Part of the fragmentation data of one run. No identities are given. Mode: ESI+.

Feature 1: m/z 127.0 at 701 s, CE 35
126.7:100

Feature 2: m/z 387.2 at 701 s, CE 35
206.6:93 223.9:15 224.5:87 366.6:6 367.5:17 368.4:100

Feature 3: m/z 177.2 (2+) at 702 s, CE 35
168.5:100

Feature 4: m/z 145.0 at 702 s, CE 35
144.6:100

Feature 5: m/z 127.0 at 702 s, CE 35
126.6:100

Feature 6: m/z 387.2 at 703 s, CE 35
206.7:88 224.5:89 366.7:8 367.4:8 368.3:100

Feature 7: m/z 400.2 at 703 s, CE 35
250.5:51 258.7:12 294.6:88 346.3:15 381.8:29 382.5:100

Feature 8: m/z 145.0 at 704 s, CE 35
142.2:100

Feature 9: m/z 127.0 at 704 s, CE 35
126.5:100

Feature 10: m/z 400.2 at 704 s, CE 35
250.4:42 258.6:9 294.6:77 346.6:8 381.6:18 382.4:100 400.3:6

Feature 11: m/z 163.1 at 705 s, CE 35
149.9:17 160.8:100

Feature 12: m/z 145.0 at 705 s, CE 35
144.6:100

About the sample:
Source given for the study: Solanum lycopersicum
Instrument: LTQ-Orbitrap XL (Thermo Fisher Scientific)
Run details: ecotype: Micro-Tom; cultivar: Micro-Tom; dev stage: stage 4 fruit
Study: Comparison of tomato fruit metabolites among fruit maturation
